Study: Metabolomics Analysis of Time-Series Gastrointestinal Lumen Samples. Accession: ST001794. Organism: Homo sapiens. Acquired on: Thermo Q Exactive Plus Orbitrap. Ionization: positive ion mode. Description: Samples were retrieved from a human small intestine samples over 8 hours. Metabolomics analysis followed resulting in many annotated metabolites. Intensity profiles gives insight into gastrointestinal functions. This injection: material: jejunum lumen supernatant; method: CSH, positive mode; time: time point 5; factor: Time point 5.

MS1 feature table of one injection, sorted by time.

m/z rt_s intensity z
760.5814 160 1.5e5 -
196.1599 160 1.4e5 -
159.0272 160 9.9e4 -
695.3945 161 5.9e5 1
702.4967 161 5.7e5 1
214.0360 161 3.4e5 -
362.9275 161 1.3e5 -
420.8864 161 1.1e5 -
135.1020 161 5.6e5 -
716.5541 161 3.1e5 1
593.2777 161 1.8e5 -
369.2416 161 1.4e5 -
214.0654 162 1.2e5 -
538.3886 163 2.1e5 1
180.1602 163 1.3e5 -
672.5287 163 3.3e5 1
743.5634 164 4.5e5 1
628.5020 164 4.4e5 1
417.2002 164 3.9e5 1
236.1685 164 3.4e5 -
411.1834 164 2.7e5 1
343.1957 164 2.4e5 1
357.3012 164 2.4e5 1
547.1588 164 1.5e5 -
485.1881 164 1.2e5 -
198.1958 164 1.2e5 -
214.0612 164 1.2e5 -
441.2541 164 1.0e5 -
243.2440 164 1.0e5 -
349.2127 165 4.1e5 1
479.1711 165 2.1e5 1
125.1078 165 1.7e5 -
322.2751 165 1.3e5 -
359.3281 165 9.7e4 -
400.3801 165 2.5e5 -
135.1020 166 5.8e5 1
584.4755 166 5.1e5 1
349.2751 166 2.2e5 -
158.0352 166 1.2e5 -
540.4489 166 5.4e5 1
214.9569 166 1.3e5 -
213.2290 166 1.3e5 -
442.3543 167 1.2e5 -
496.4225 168 5.8e5 1
414.3229 168 3.9e5 1
278.8942 168 1.9e5 -
418.3122 168 1.8e5 1
435.2522 168 1.5e5 -
252.0467 168 1.2e5 -
352.8991 168 1.1e5 -
424.8981 168 1.1e5 -
288.9231 168 4.7e5 -
356.9106 168 2.0e5 -
430.9152 168 1.5e5 -
362.9277 168 1.2e5 -
414.8701 168 1.0e5 -
346.8822 169 1.3e5 -
452.3962 169 5.3e5 1
408.3699 170 3.4e5 1
359.3283 170 1.1e5 -
259.1485 171 6.3e5 1
455.1709 171 2.9e5 1
387.1833 171 7.1e5 1
493.3266 171 6.1e5 1
274.2752 171 5.0e5 -
300.1458 171 4.6e5 -
471.3446 171 4.5e5 1
140.0687 171 4.2e5 -
518.3238 171 3.9e5 1
395.2572 171 3.5e5 -
681.5067 171 3.3e5 1
546.3551 171 2.9e5 -
393.2003 171 2.7e5 1
319.1957 171 2.4e5 -
969.7352 171 2.3e5 1
605.4538 171 2.2e5 -
516.4026 171 1.9e5 1
689.4067 171 1.9e5 1
374.3278 171 1.8e5 -
743.5636 171 1.8e5 -
523.1585 171 1.7e5 -
364.3433 171 1.6e5 -
621.4194 171 1.6e5 -
337.2063 171 1.5e5 -
627.4366 171 1.4e5 -
599.4365 171 1.3e5 -
210.1107 171 1.3e5 -
541.3007 171 1.3e5 -
164.9307 171 1.2e5 -
757.3942 171 1.2e5 -
719.5454 171 1.1e5 -
341.1866 171 1.1e5 -
497.3449 171 1.1e5 -
335.1678 171 1.1e5 -
415.2130 171 1.0e5 -
765.5458 171 2.8e5 1
357.3011 171 2.5e5 -
298.2751 171 1.9e5 -
360.2224 171 1.3e5 -
281.2681 171 1.1e5 -
403.1558 171 1.1e5 -
302.1417 171 9.7e4 -
700.4560 172 1.7e5 1
241.1745 172 1.6e5 -
336.2519 172 1.3e5 -
294.2439 172 9.7e4 -
678.4730 172 1.8e5 1
529.1757 172 1.1e5 -
302.3066 172 1.0e5 -
690.4730 173 1.4e5 -
135.1020 173 5.8e5 -
214.1164 174 1.4e5 -
473.4332 175 6.6e5 1
250.1789 175 6.5e5 -
226.1811 175 5.9e5 -
430.3657 175 4.7e5 1
487.4489 175 4.1e5 1
244.1918 175 1.9e5 -
424.2840 175 1.9e5 -
444.3813 175 1.7e5 -
459.4175 175 1.6e5 -
209.1548 175 1.4e5 -
227.2125 175 1.4e5 -
208.1708 175 1.1e5 -
193.1595 175 1.0e5 -
214.0298 175 3.6e5 -
270.2437 175 3.6e5 -
346.8822 175 1.5e5 -
196.2192 175 1.1e5 -
135.1021 176 5.9e5 -
554.1785 176 1.9e5 1
252.0467 176 1.8e5 -
142.9967 177 2.6e5 -
506.3813 177 1.6e5 -
352.8991 177 1.4e5 -
484.3680 178 1.2e5 -
414.8700 178 1.0e5 -
197.1683 178 9.9e4 -
367.2832 178 5.7e5 1
356.9107 178 2.3e5 -
462.3551 178 1.2e5 -
214.0661 178 1.2e5 -
456.3490 179 1.0e5 -
158.9647 179 1.5e5 -
218.9206 179 1.3e5 -
420.8866 179 1.2e5 -
466.8868 179 1.1e5 -
440.3417 179 1.0e5 -
214.1502 180 5.1e5 -
278.8942 180 2.1e5 -
424.8983 180 1.5e5 -
472.9039 180 1.0e5 -
721.4317 180 1.3e5 -
217.1057 180 1.0e5 -
276.2000 180 9.9e4 -
214.0332 181 6.0e5 -
288.9231 181 5.2e5 -
588.4492 181 2.9e5 1
216.9236 181 2.9e5 -
220.9351 181 2.6e5 -
602.4650 181 2.6e5 1
187.0582 181 2.1e5 -
430.9152 181 1.8e5 -
225.2101 181 1.2e5 -
381.3000 181 1.0e5 -
198.1774 181 2.8e5 -
774.5967 181 1.8e5 -
439.3223 181 1.3e5 -
187.0623 182 2.6e5 -
214.1166 182 1.0e5 -
139.1235 182 5.8e5 -
250.1789 182 4.0e5 -
730.5707 182 3.2e5 -
430.3657 182 3.0e5 -
362.9275 182 2.4e5 -
424.2840 182 1.8e5 -
398.8991 182 9.8e4 -
487.4487 183 7.4e5 1
226.1812 183 4.7e5 -
686.5440 183 4.3e5 1
270.2437 183 3.4e5 -
459.4175 183 2.2e5 -
193.1595 183 1.4e5 -
266.1736 183 1.2e5 -
209.1546 183 1.1e5 -
220.1682 183 1.1e5 -
208.1706 183 1.1e5 -
328.3222 183 1.1e5 -
388.3955 183 1.1e5 -
144.1752 183 1.0e5 -
429.2540 184 3.2e5 -
320.2573 184 2.6e5 -
198.1950 184 1.1e5 -
215.1058 184 1.1e5 -
740.5487 184 6.5e5 -
642.5175 184 6.4e5 1
718.5666 184 6.2e5 -
253.2537 184 5.0e5 -
140.0687 184 4.7e5 -
773.5475 184 3.9e5 1
741.6446 184 3.7e5 -
1085.8423 184 2.7e5 1
241.1745 184 1.8e5 -
271.2643 184 1.5e5 -
297.2628 184 1.3e5 -
763.5190 184 1.0e5 -
855.5782 184 1.0e5 -
735.5366 184 1.0e5 -
383.2571 185 5.8e5 1
236.1685 185 5.0e5 -
503.2588 185 2.8e5 1
798.7022 185 1.7e5 -
425.2419 185 1.5e5 -
415.2620 185 1.3e5 -
281.2681 185 9.8e4 -
393.2920 185 9.8e4 -
497.2416 185 4.2e5 1
565.2295 185 3.2e5 -
784.6875 185 2.9e5 -
350.2554 185 2.7e5 -
678.4732 185 2.4e5 1
390.3594 185 1.9e5 -
493.2297 185 1.8e5 -
336.2522 185 1.7e5 -
430.2574 185 1.2e5 -
343.3331 185 2.6e5 1
332.2958 185 2.3e5 -
242.1218 185 2.0e5 -
341.3177 185 1.7e5 -
359.3284 185 1.3e5 -
214.0713 186 2.9e5 -
214.1131 186 1.9e5 -
196.1619 186 1.2e5 -
139.1235 186 6.2e5 -
533.2819 186 5.6e5 1
138.1282 186 1.3e5 -
197.1682 186 1.0e5 -
297.2913 186 1.0e5 -
510.4384 187 6.4e5 1
466.4119 188 5.4e5 1
395.2783 188 2.6e5 1
451.3046 188 2.6e5 1
446.3491 188 2.5e5 -
430.9152 188 2.5e5 -
188.0551 188 2.4e5 -
510.3571 188 1.9e5 1
214.9576 188 1.5e5 -
213.2286 188 1.5e5 -
352.8989 188 1.5e5 -
196.1598 188 1.4e5 -
225.2101 188 1.3e5 -
422.3855 189 4.2e5 1
220.9351 189 2.5e5 -
158.9647 189 1.9e5 -
424.8983 189 1.3e5 -
198.1967 189 1.2e5 -
414.8701 189 1.1e5 -
216.9235 189 3.5e5 -
356.9106 189 2.5e5 -
294.9401 189 1.6e5 -
420.8865 189 1.5e5 -
278.8943 189 1.4e5 -
149.0239 190 7.2e5 -
405.2265 190 2.8e5 -
362.9276 190 2.4e5 -
429.2414 190 2.2e5 1
346.8820 190 1.4e5 -
214.1165 190 1.4e5 -
218.9206 190 1.3e5 -
472.9038 190 1.3e5 -
164.9307 190 1.1e5 -
534.8743 190 1.0e5 -
488.8743 190 1.0e5 -
378.3593 190 1.5e5 -
385.2364 190 1.1e5 -
214.1094 191 2.7e5 -
408.3122 191 2.2e5 -
356.2805 191 2.2e5 -
214.0679 191 1.8e5 -
260.1522 191 1.0e5 -
363.2540 191 3.5e5 -
438.3501 191 1.9e5 -
547.2401 191 1.2e5 -
196.2197 191 1.0e5 -
450.3591 191 1.0e5 -
284.2958 191 7.5e5 1
561.4201 191 6.4e5 -
236.1684 191 5.6e5 -
575.4355 191 4.0e5 -
491.3412 191 2.1e5 -
558.2728 191 1.5e5 -
683.2158 191 1.1e5 -
298.2752 192 1.8e5 -
140.0687 192 3.9e5 -
214.1509 192 3.6e5 -
443.3493 192 2.3e5 1
1225.8894 193 5.2e5 1
840.6412 193 4.7e5 1
557.2695 193 4.2e5 -
265.2535 193 4.1e5 -
460.3456 193 3.5e5 -
1646.1753 193 2.8e5 1
506.2721 193 2.8e5 -
465.3012 193 2.3e5 -
844.5980 193 1.8e5 -
430.3537 193 1.6e5 -
197.1683 193 1.1e5 -
392.2748 193 1.0e5 -
195.1235 193 3.9e5 -
483.2646 193 3.4e5 -
472.4014 193 3.3e5 1
551.2524 193 3.1e5 -
447.3488 193 2.1e5 -
318.2417 193 1.9e5 -
304.1812 193 1.7e5 -
458.3857 193 1.6e5 -
693.2445 194 1.2e5 -
167.1549 194 1.7e5 -
811.5729 195 4.1e5 1
430.9151 195 2.3e5 -
429.2417 196 6.6e5 1
804.5496 196 2.4e5 -
278.8943 196 1.4e5 -
472.9038 196 1.3e5 -
144.9827 196 1.2e5 -
139.1235 196 6.3e5 -
192.1391 196 1.8e5 -
777.5468 196 1.6e5 -
214.1159 196 1.3e5 -
210.0591 196 1.3e5 -
214.1219 196 1.1e5 -
196.1194 196 1.1e5 -
214.0316 197 6.5e5 -
310.3116 197 1.5e5 -
439.3530 197 1.0e5 -
131.1629 197 4.9e5 -
214.1503 197 4.8e5 -
341.3176 197 1.7e5 -
198.1965 197 1.2e5 -
158.0355 197 1.2e5 -
236.1685 197 7.4e5 -
806.5575 197 7.4e5 1
489.2816 197 4.6e5 -
140.0687 197 4.6e5 -
282.2803 197 3.2e5 1
320.2573 197 3.0e5 -
336.2521 197 2.2e5 -
457.1861 197 2.0e5 -
210.1106 197 1.9e5 -
389.1990 197 1.8e5 -
525.1744 197 1.4e5 -
391.3159 197 1.4e5 -
298.2752 197 1.3e5 -
294.2439 197 1.2e5 -
297.2913 197 1.2e5 -
359.3281 197 1.2e5 -
167.0347 197 1.2e5 -
394.2947 197 1.1e5 -
308.2083 197 1.0e5 -
135.1020 198 6.9e5 -
357.3377 198 4.2e5 -
279.3056 198 2.8e5 -
390.2806 198 2.4e5 -
458.4585 198 1.8e5 -
401.3751 198 1.4e5 -
391.2561 198 1.3e5 -
548.4283 198 1.3e5 -
315.2112 198 1.3e5 -
281.2681 198 1.1e5 -
304.2621 198 1.1e5 -
198.2371 198 1.0e5 -
343.3332 198 2.9e5 -
214.0712 198 2.3e5 -
489.3145 198 2.1e5 -
534.3731 199 5.2e5 -
400.3801 199 1.5e5 -
511.2969 199 1.5e5 -
334.2365 199 1.4e5 -
196.1619 199 1.4e5 -
164.9307 199 1.3e5 -
383.3649 199 9.9e4 -
295.3005 199 1.0e5 -
124.0874 199 9.8e4 -
397.2728 200 1.5e5 -
346.3117 200 1.1e5 -
214.1471 200 6.6e5 -
596.4181 200 1.1e5 -
225.1969 200 1.1e5 -
214.0360 201 4.5e5 -
214.0678 201 1.6e5 -
225.2101 201 1.6e5 -
413.2529 202 1.0e5 -
628.1973 202 2.9e5 1
336.3274 202 2.6e5 -
363.2907 202 1.3e5 -
577.4489 202 1.1e5 2
198.1965 203 1.2e5 -
214.1515 203 3.1e5 -
214.1177 203 1.5e5 -
239.2255 203 1.0e5 -
